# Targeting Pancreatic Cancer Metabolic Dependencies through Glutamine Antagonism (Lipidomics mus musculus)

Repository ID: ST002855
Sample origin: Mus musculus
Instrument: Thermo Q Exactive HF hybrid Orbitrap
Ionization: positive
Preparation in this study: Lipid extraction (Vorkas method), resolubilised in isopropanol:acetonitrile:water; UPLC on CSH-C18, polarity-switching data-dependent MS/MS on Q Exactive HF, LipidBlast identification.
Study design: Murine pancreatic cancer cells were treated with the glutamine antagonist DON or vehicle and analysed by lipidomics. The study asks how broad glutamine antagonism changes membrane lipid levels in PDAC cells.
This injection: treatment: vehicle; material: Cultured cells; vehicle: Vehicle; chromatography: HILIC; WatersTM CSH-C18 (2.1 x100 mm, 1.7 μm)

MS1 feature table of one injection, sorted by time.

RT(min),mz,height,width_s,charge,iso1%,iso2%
13.78,806.6055,7.7e4,6,-,-,-
13.78,838.5544,5.8e4,9,-,-,-
13.78,917.5597,4.1e4,9,-,-,-
13.78,605.4554,3.0e4,28,-,-,-
13.78,548.9159,2.7e4,24,-,-,-
13.78,859.6013,2.5e4,5,-,-,-
13.78,533.4032,1.9e4,14,-,-,-
13.78,709.5146,1.8e4,5,-,-,-
13.78,589.5550,1.6e4,5,-,-,-
13.80,413.2658,1.2e5,84,1,25,-
13.80,720.4915,1.0e5,4,-,-,-
13.80,614.4085,6.8e4,87,-,-,-
13.80,572.3613,3.2e4,29,-,-,-
13.80,539.1446,2.6e4,48,-,-,-
13.80,464.3732,1.8e4,35,-,-,-
13.83,432.3316,1.3e5,62,-,-,-
13.83,506.4033,3.9e4,76,-,-,-
13.83,462.3615,2.6e4,28,-,-,-
13.86,561.4486,1.5e5,6,-,-,-
13.86,1488.1274,8.4e4,6,-,-,-
13.86,840.5257,7.7e4,9,-,-,-
13.86,528.4733,4.9e4,50,-,-,-
13.86,445.1198,3.9e4,110,-,-,-
13.86,686.4483,3.6e4,34,-,-,-
13.86,506.4201,3.2e4,57,-,-,-
13.89,449.3371,1.7e5,59,1,31,-
13.89,864.5689,1.4e5,8,1,32,-
13.89,760.2121,1.1e5,6,-,-,-
13.89,858.5515,8.8e4,8,-,-,-
13.89,796.5225,8.2e4,11,-,-,-
13.89,461.2853,6.7e4,72,-,-,-
13.89,429.3683,6.2e4,24,-,-,-
13.89,350.2537,6.0e4,62,-,-,-
13.89,478.1774,3.4e4,28,-,-,-
13.89,779.6017,3.1e4,9,-,-,-
13.89,594.2431,3.0e4,10,-,-,-
13.89,615.4112,2.9e4,74,-,-,-
13.89,383.3151,2.7e4,34,-,-,-
13.89,351.2501,2.1e4,29,-,-,-
13.93,795.5732,2.0e5,12,2,116,-
13.93,757.6215,1.6e5,6,1,50,-
13.93,742.5374,1.5e5,9,-,-,-
13.93,804.5735,1.1e5,11,-,-,-
13.93,651.2105,8.6e4,11,1,58,-
13.93,785.0864,8.2e4,6,-,-,-
13.93,632.5281,6.6e4,57,-,-,-
13.93,538.1444,5.4e4,54,-,-,-
13.93,429.4299,4.9e4,98,-,-,-
13.93,801.5524,4.2e4,35,-,-,-
13.93,551.9126,3.7e4,86,-,-,-
13.93,521.1179,3.0e4,86,-,-,-
13.96,828.6580,1.9e5,7,1,43,-
13.96,890.5856,1.5e5,7,1,50,-
13.96,794.5652,9.0e4,14,-,-,-
13.96,908.5064,4.2e4,7,-,-,-
13.96,360.3103,3.4e4,20,-,-,-
13.96,665.5822,3.4e4,19,-,-,-
13.96,501.4986,3.0e4,25,-,-,-
13.96,479.3922,2.6e4,22,-,-,-
13.96,418.3100,2.4e4,53,-,-,-
13.98,590.4640,2.0e5,75,1,18,-
13.98,858.5976,1.8e5,7,-,-,-
13.98,866.5403,1.5e5,7,-,-,-
13.98,862.6306,1.5e5,5,-,-,-
13.98,587.4643,1.3e5,12,-,-,-
13.98,884.5684,8.4e4,8,-,-,-
13.98,824.6153,7.0e4,9,-,-,-
13.98,477.3684,6.3e4,52,-,-,-
13.98,470.4201,4.2e4,48,-,-,-
13.98,610.5769,3.3e4,11,-,-,-
13.98,978.5377,2.7e4,8,-,-,-
14.01,720.5541,1.8e5,6,1,42,-
14.01,460.3629,1.2e5,61,-,-,-
14.01,798.5607,1.0e5,5,-,-,-
14.01,764.5574,8.3e4,14,-,-,-
14.01,355.3315,7.5e4,366,-,-,-
14.01,605.5505,5.4e4,7,-,-,-
14.01,725.5094,5.1e4,6,-,-,-
14.01,414.2693,3.0e4,20,-,-,-
14.04,780.5876,1.6e5,7,1,50,-
14.04,783.6098,8.4e4,5,-,-,-
14.04,772.5240,6.2e4,9,1,53,-
14.04,746.5696,4.3e4,8,-,-,-
14.06,727.5467,1.6e5,7,-,-,-
14.06,714.5436,1.4e5,4,1,42,-
14.06,730.5647,5.4e4,14,-,-,-
14.06,588.4675,5.3e4,12,-,-,-
14.06,749.5288,3.4e4,5,-,-,-
14.06,736.5249,3.1e4,10,-,-,-
14.06,353.2659,2.4e4,15,-,-,-
14.06,520.4359,2.2e4,17,-,-,-
14.08,842.6239,1.2e5,11,1,51,-
14.08,533.8842,9.5e4,12,-,-,-
14.08,919.5756,4.9e4,9,1,54,-
14.08,776.5588,4.3e4,9,1,49,-
14.08,388.3417,2.4e4,17,-,-,-
14.08,479.4434,1.9e4,14,-,-,-
14.08,569.3840,1.7e4,18,-,-,-
14.11,577.5188,9.0e4,6,-,-,-
14.11,847.4795,8.4e4,6,-,-,-
14.11,809.6526,7.1e4,11,1,60,-
14.11,589.4935,2.8e4,62,-,-,-
14.13,423.2637,1.4e5,59,1,32,-
14.13,846.6579,9.1e4,7,-,-,-
14.13,760.5253,4.5e4,6,-,-,-
14.13,910.6379,4.2e4,7,1,37,-
14.13,534.4491,3.4e4,15,-,-,-
14.13,831.6354,3.0e4,11,-,-,-
14.13,870.6728,3.0e4,9,-,-,-
14.13,633.5314,2.5e4,36,-,-,-
14.13,612.1635,2.1e4,14,-,-,-
14.13,414.2308,1.7e4,11,-,-,-
14.16,603.5347,1.0e5,7,1,50,-
14.16,627.5344,9.5e4,6,-,-,-
14.16,608.5250,9.0e4,6,-,-,-
14.16,798.6005,8.9e4,4,-,-,-
14.16,466.4310,7.5e4,101,-,-,-
14.16,806.5100,6.2e4,6,-,-,-
14.16,1510.0789,5.6e4,6,-,-,-
14.16,613.4803,4.8e4,13,-,-,-
14.16,376.2090,4.7e4,10,-,-,-
14.16,782.5091,4.2e4,7,-,-,-
14.16,441.2971,3.6e4,63,-,-,-
14.16,633.5816,3.4e4,8,-,-,-
14.16,851.5132,3.3e4,9,-,-,-
14.16,799.5099,2.5e4,13,-,-,-
14.16,553.1970,2.3e4,19,-,-,-
14.16,882.5633,1.8e4,6,-,-,-
14.16,372.1004,1.7e4,10,-,-,-
14.16,430.4332,1.5e4,9,-,-,-
14.16,849.5070,1.4e4,10,-,-,-
14.16,587.4446,1.4e4,10,-,-,-
14.18,505.3996,1.0e5,83,-,-,-
14.18,816.5512,8.8e4,6,-,-,-
14.18,873.4954,6.1e4,11,1,63,-
14.18,511.4719,3.2e4,22,-,-,-
14.18,825.6192,2.2e4,6,-,-,-
14.18,681.5780,1.6e4,18,-,-,-
14.18,569.5251,1.5e4,15,-,-,-
14.18,373.0977,1.3e4,10,-,-,-
14.20,842.6032,1.1e5,5,1,60,-
14.20,778.5740,8.6e4,8,-,-,-
14.20,815.5850,5.7e4,16,-,-,-
14.20,602.5178,5.2e4,8,1,56,-
14.20,825.5340,4.5e4,5,-,-,-
14.20,759.6370,2.7e4,10,-,-,-
14.20,574.4851,1.9e4,8,-,-,-
14.22,818.6043,1.8e5,8,1,57,-
14.22,736.5429,1.1e5,11,1,51,-
14.22,918.7097,9.9e4,13,1,51,27
14.22,773.6145,5.7e4,7,-,-,-
14.22,877.5658,5.6e4,10,1,41,-
14.22,708.5119,3.5e4,13,-,-,-
14.22,709.5155,3.2e4,15,-,-,-
14.22,355.1487,2.1e4,7,-,-,-
14.22,491.3841,1.8e4,14,-,-,-
14.25,685.4354,1.6e5,9,1,41,-
14.25,780.5685,1.6e5,13,1,57,-
14.25,624.6401,1.0e5,6,1,49,-
14.25,559.5172,8.9e4,6,-,-,-
14.25,638.6558,8.1e4,4,-,-,-
14.25,554.3928,4.6e4,62,-,-,-
14.25,794.5846,4.1e4,15,1,63,-
14.25,759.5226,2.9e4,7,-,-,-
14.25,701.4096,2.3e4,11,-,-,-
14.25,932.7616,2.3e4,10,-,-,-
14.25,890.6782,2.0e4,13,-,-,-
14.25,495.2656,1.9e4,5,-,-,-
14.25,388.2537,1.9e4,19,-,-,-
14.25,547.4007,1.7e4,10,-,-,-
14.25,604.4966,1.4e4,8,-,-,-
14.27,802.6424,2.0e5,6,1,47,-
14.27,851.5495,1.6e5,6,1,49,-
14.27,844.6037,1.5e5,9,-,-,-
14.27,782.5463,8.4e4,6,-,-,-
14.27,469.3285,5.9e4,48,-,-,-
14.27,840.5726,5.7e4,8,1,40,38
14.27,609.5282,3.5e4,11,-,-,-
14.27,848.5042,2.8e4,13,-,-,-
14.27,614.4836,2.7e4,16,-,-,-
14.27,760.2205,2.2e4,8,-,-,-
14.27,788.5563,2.2e4,8,-,-,-
14.27,458.4200,2.0e4,17,-,-,-
14.27,420.2951,1.8e4,9,-,-,-
14.27,888.5702,1.8e4,6,-,-,-
14.30,816.5876,1.6e5,9,1,44,97
14.30,820.5236,7.4e4,9,-,-,-
14.30,570.5087,6.2e4,10,-,-,-
14.30,881.5594,5.9e4,6,-,-,-
14.30,796.5229,4.7e4,7,-,-,-
14.30,840.6382,3.9e4,6,-,-,-
14.30,575.4619,2.9e4,21,-,-,-
14.32,778.6421,1.9e5,5,-,-,-
14.32,793.5908,1.6e5,11,-,-,-
14.32,827.5491,1.5e5,8,1,40,-
14.32,822.5979,1.3e5,6,1,43,-
14.32,798.6560,8.5e4,8,-,-,-
14.32,828.6579,5.7e4,10,-,-,-
14.32,824.5799,4.3e4,9,-,-,-
14.32,558.4337,2.5e4,22,-,-,-
14.35,838.6313,1.7e5,10,-,-,-
14.35,1488.1708,5.0e4,6,-,-,-
14.35,564.4289,3.7e4,53,-,-,-
14.35,616.5307,3.1e4,6,-,-,-
14.37,850.5903,1.6e5,8,1,45,-
14.37,1073.3078,1.5e5,4,1,63,-
14.37,826.5448,1.4e5,8,-,-,-
14.37,1072.3072,1.2e5,4,-,-,-
14.37,1113.3324,8.9e4,6,1,99,-
14.37,368.4247,8.9e4,62,1,33,-
14.37,596.5246,7.8e4,6,-,-,-
14.37,911.5239,5.0e4,6,-,-,-
14.37,1212.8564,3.5e4,8,-,-,-
14.37,460.4720,2.0e4,34,-,-,-
14.37,626.2329,1.6e4,13,-,-,-
14.40,784.6206,1.9e5,7,1,52,-
14.40,790.6312,1.6e5,6,-,-,-
14.40,811.5793,1.2e5,7,-,-,-
14.40,844.5734,9.6e4,8,1,64,-
14.40,659.4369,9.0e4,9,1,49,-
14.40,746.9701,8.2e4,6,-,-,-
14.40,1522.1509,4.5e4,10,-,-,-
14.40,591.4559,4.1e4,10,-,-,-
14.40,416.3731,4.0e4,28,-,-,-
14.40,533.4141,3.2e4,56,-,-,-
14.40,766.5533,2.7e4,36,-,-,-
14.40,528.4984,2.6e4,51,-,-,-
14.40,808.5624,2.4e4,13,-,-,-
14.40,394.2945,2.4e4,34,-,-,-
14.40,405.3470,2.1e4,18,-,-,-
14.40,418.3101,1.9e4,23,-,-,-
14.40,374.3260,1.7e4,32,-,-,-
14.42,782.0968,1.4e5,6,2,84,-
14.42,601.3837,1.0e5,9,1,42,-
14.42,801.5589,5.1e4,13,-,-,-
14.42,702.5047,4.3e4,9,-,-,-
14.42,378.2482,3.5e4,46,-,-,-
14.42,539.1619,2.6e4,26,-,-,-
14.45,810.5764,1.3e5,7,-,-,-
14.45,810.6366,1.0e5,6,-,-,-
14.45,732.5902,9.8e4,6,1,38,-
14.45,618.5126,7.2e4,46,-,-,-
14.45,688.4891,5.0e4,7,-,-,-
14.47,802.5720,1.4e5,6,-,-,-
14.47,553.3895,1.2e5,67,-,-,-
14.47,792.5507,6.1e4,11,1,68,-
14.47,826.6316,4.7e4,9,-,-,-
14.47,587.5394,2.7e4,7,-,-,-
14.50,684.5561,1.1e5,6,1,31,-
14.50,831.4839,7.9e4,6,1,36,-
14.50,613.4796,4.9e4,6,-,-,-
14.50,800.5121,3.9e4,7,-,-,-
14.50,462.2974,2.8e4,6,-,-,-
14.50,601.4805,1.7e4,9,-,-,-
14.50,569.3637,1.6e4,8,-,-,-
14.52,834.5976,1.7e5,6,-,-,-
14.52,758.5694,1.1e5,6,1,39,-
14.52,800.5563,1.1e5,14,-,-,-
14.52,1455.0964,6.8e4,6,-,-,-
14.52,740.5589,5.2e4,8,-,-,-
14.52,782.5707,4.4e4,9,-,-,-
14.52,919.5748,4.3e4,6,-,-,-
14.52,619.5159,3.6e4,39,-,-,-
14.52,1478.0878,3.6e4,10,-,-,-
14.52,534.4517,2.8e4,28,-,-,-
14.52,420.2783,2.5e4,48,-,-,-
14.52,512.5035,2.5e4,27,-,-,-
14.52,421.3217,2.0e4,7,-,-,-
14.52,569.3841,1.9e4,6,-,-,-
14.52,799.5094,1.5e4,7,-,-,-
14.55,623.5220,1.9e5,6,-,-,-
14.55,772.5225,1.5e5,7,1,40,-
14.55,521.4539,6.3e4,7,-,-,-
14.55,499.4719,4.7e4,6,-,-,-
14.55,481.4610,4.3e4,4,-,-,-
14.55,425.2142,2.5e4,62,-,-,-
14.57,649.5381,8.9e4,7,1,51,-
14.57,857.4997,3.7e4,8,1,71,-
14.57,353.2659,2.8e4,10,-,-,-
14.57,355.1488,2.1e4,10,-,-,-
14.59,644.5827,4.1e4,12,-,-,-
14.59,599.4605,2.1e4,15,-,-,-
14.61,784.5828,1.6e5,6,-,-,-
14.61,784.6218,1.0e5,8,-,-,-
14.61,754.2809,9.6e4,13,1,75,39
14.61,1431.0952,8.8e4,5,-,-,-
14.61,833.5001,7.3e4,5,-,-,-
14.61,740.2658,6.0e4,12,1,40,34
14.61,547.4697,5.1e4,13,-,-,-
14.61,1452.0739,3.9e4,10,-,-,-
14.61,685.6086,3.9e4,5,-,-,-
14.61,529.3920,3.2e4,50,-,-,-
14.61,866.5966,2.9e4,10,-,-,-
14.61,383.2636,2.7e4,62,-,-,-
14.61,668.2624,2.7e4,41,-,-,-
14.61,681.5781,2.2e4,27,-,-,-
14.61,455.3117,2.1e4,42,-,-,-
14.61,556.5297,1.5e4,9,-,-,-
14.61,389.3733,1.5e4,19,-,-,-
14.64,522.5971,1.6e5,10,1,41,-
14.64,523.4720,1.5e5,6,-,-,-
14.64,742.5748,1.2e5,8,1,58,-
14.64,589.5551,1.0e5,6,1,44,-
14.64,538.1617,7.0e4,48,-,-,-
14.64,525.4878,6.8e4,10,1,54,-
14.64,802.5717,6.8e4,6,-,-,-
14.64,798.5379,5.0e4,8,-,-,-
14.64,507.4769,4.7e4,10,-,-,-
14.64,1457.1111,4.5e4,6,-,-,-
14.64,712.2342,3.2e4,10,-,-,-
14.64,859.5154,2.8e4,14,-,-,-
14.64,716.5216,2.7e4,17,-,-,-
14.64,615.3991,2.4e4,12,-,-,-
14.64,856.6894,2.0e4,9,-,-,-
14.64,603.4621,2.0e4,63,-,-,-
14.64,407.2103,1.8e4,47,-,-,-
14.64,393.2905,1.5e4,27,-,-,-
14.66,826.5719,1.8e5,6,1,62,-
14.66,796.5847,1.3e5,8,1,57,-
14.66,1518.1811,1.2e5,6,-,-,-
14.66,429.0885,9.3e4,10,1,31,-
14.66,394.3465,3.3e4,157,-,-,-
14.66,722.5275,2.5e4,14,1,66,-
14.66,389.2924,2.1e4,27,-,-,-
14.66,388.2538,2.1e4,39,-,-,-
14.70,634.5405,1.5e5,6,1,37,-
14.70,864.6475,1.0e5,6,1,63,-
14.70,868.5570,9.8e4,8,1,61,38
14.70,780.5689,9.3e4,28,-,-,-
14.70,921.5910,8.4e4,10,1,45,-
14.70,639.4953,6.8e4,9,-,-,-
14.70,918.6287,6.6e4,7,1,58,-
14.70,823.6078,5.3e4,9,-,-,-
14.70,686.4486,4.3e4,23,1,48,-
14.70,369.4281,2.1e4,19,-,-,-
14.70,373.0977,1.6e4,12,-,-,-
14.72,625.5513,2.0e5,6,-,-,-
14.72,660.5562,1.7e5,5,1,41,-
14.72,605.4544,1.0e5,6,1,39,-
14.72,537.1651,8.8e4,92,-,-,-
14.72,567.4979,8.1e4,6,-,-,-
14.72,893.6128,5.6e4,10,-,-,-
14.72,809.1167,4.4e4,6,-,-,-
14.72,1182.7918,2.7e4,9,-,-,-
14.74,820.6193,8.8e4,17,1,58,62
14.74,665.5114,7.9e4,10,-,-,-
14.74,351.2502,1.5e4,7,-,-,-
14.77,575.5032,2.0e5,5,1,49,-
14.77,786.6369,1.9e5,11,1,45,-
14.77,782.6034,1.6e5,8,1,45,-
14.77,631.4697,1.4e5,5,1,36,-
14.77,593.5134,6.4e4,5,-,-,-
14.77,551.5035,4.4e4,13,-,-,-
14.77,700.4731,3.7e4,5,-,-,-
14.77,573.4847,3.6e4,8,1,58,-
14.77,572.4495,2.8e4,20,-,-,-
14.77,673.4539,2.7e4,17,-,-,-
14.77,675.5534,2.7e4,19,-,-,-
14.77,614.4818,1.6e4,12,-,-,-
14.79,1146.3257,1.2e5,4,1,101,95
14.79,1187.3523,1.1e5,4,1,99,100
14.79,779.5759,5.5e4,5,-,-,-
14.79,720.5540,4.6e4,5,-,-,-
14.79,808.6185,2.6e4,12,-,-,-
14.79,568.5295,1.9e4,7,-,-,-
14.79,669.1784,1.4e4,15,-,-,-
14.79,357.0666,1.3e4,5,-,-,-
14.81,822.6367,8.6e4,5,1,51,-
14.81,776.6165,5.7e4,5,1,51,-
14.81,451.4119,3.6e4,120,-,-,-
14.81,862.6293,3.3e4,8,1,71,-
14.81,613.4763,2.3e4,29,-,-,-
14.81,537.8791,1.9e4,13,-,-,-
14.81,478.1778,1.5e4,28,-,-,-
14.81,1188.7496,1.4e4,8,-,-,-
14.83,796.6208,1.7e5,5,1,56,-
14.83,742.5754,6.0e4,7,-,-,-
14.83,788.6420,2.4e4,7,-,-,-
14.83,594.2436,1.9e4,26,-,-,-
14.83,1183.7962,1.9e4,8,-,-,-
14.83,472.2753,1.3e4,10,-,-,-
14.85,804.6327,1.9e5,4,1,40,-
14.85,605.5504,1.7e5,6,-,-,-
14.85,875.5108,1.3e5,6,1,64,-
14.85,809.6500,1.1e5,7,-,-,-
14.85,782.6497,1.0e5,4,1,60,-
14.85,853.5290,7.3e4,6,-,-,-
14.85,822.6005,7.2e4,4,-,-,-
14.85,776.5572,7.2e4,7,-,-,-
14.85,794.5668,6.7e4,6,1,36,-
14.85,601.5192,6.0e4,7,-,-,-
14.85,872.6370,4.4e4,7,1,55,-
14.85,618.5458,3.5e4,10,-,-,-
14.85,369.1215,2.5e4,11,-,-,-
14.85,667.6468,1.6e4,7,-,-,-
14.85,512.4155,1.5e4,22,-,-,-
14.85,595.2451,1.5e4,7,-,-,-
14.88,796.5852,1.0e5,6,-,-,-
14.88,607.2098,4.5e4,8,1,46,-
14.88,665.2633,4.3e4,12,1,59,-
